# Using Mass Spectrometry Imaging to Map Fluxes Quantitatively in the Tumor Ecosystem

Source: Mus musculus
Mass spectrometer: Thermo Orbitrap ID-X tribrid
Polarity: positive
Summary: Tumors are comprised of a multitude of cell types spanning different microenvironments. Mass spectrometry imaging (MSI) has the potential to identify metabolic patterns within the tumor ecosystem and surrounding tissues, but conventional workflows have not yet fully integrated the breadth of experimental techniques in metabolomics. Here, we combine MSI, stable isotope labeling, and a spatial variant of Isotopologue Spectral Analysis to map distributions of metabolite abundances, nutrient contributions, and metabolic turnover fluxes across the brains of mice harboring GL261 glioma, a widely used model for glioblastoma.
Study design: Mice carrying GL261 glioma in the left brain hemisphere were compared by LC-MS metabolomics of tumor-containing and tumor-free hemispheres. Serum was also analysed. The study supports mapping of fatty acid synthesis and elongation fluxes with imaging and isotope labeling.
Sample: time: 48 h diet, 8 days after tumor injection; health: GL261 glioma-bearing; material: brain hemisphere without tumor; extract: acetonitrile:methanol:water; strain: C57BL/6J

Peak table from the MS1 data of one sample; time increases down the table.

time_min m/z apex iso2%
7.58 220.935 4.6e3 -
7.58 254.939 4.4e3 -
7.58 276.155 3.1e3 -
7.61 127.073 4.0e4 -
7.61 223.075 2.1e4 -
7.61 84.081 2.1e4 -
7.61 152.055 2.0e4 -
7.61 144.100 1.9e4 -
7.61 138.091 1.8e4 -
7.61 190.107 1.6e4 -
7.61 311.074 1.1e4 -
7.61 255.132 1.1e4 -
7.61 123.964 9.7e3 -
7.61 226.085 8.6e3 -
7.61 278.994 7.2e3 -
7.61 124.087 6.2e3 -
7.61 351.067 5.9e3 -
7.61 151.096 3.6e3 -
7.64 590.109 3.8e4 15
7.64 414.040 1.8e4 -
7.64 411.030 1.7e4 -
7.64 233.144 1.3e4 -
7.64 595.065 1.2e4 -
7.64 95.060 1.1e4 -
7.64 121.086 1.1e4 -
7.64 598.136 1.1e4 -
7.64 422.036 9.9e3 -
7.64 597.133 9.3e3 -
7.64 219.134 9.3e3 -
7.64 589.106 7.6e3 -
7.64 408.020 7.3e3 -
7.64 584.089 7.2e3 -
7.64 588.103 6.9e3 -
7.64 240.142 5.5e3 -
7.64 153.059 4.4e3 -
7.68 88.111 4.3e4 -
7.68 81.044 2.9e4 -
7.68 110.070 2.9e4 -
7.68 413.037 2.8e4 -
7.68 105.045 2.8e4 -
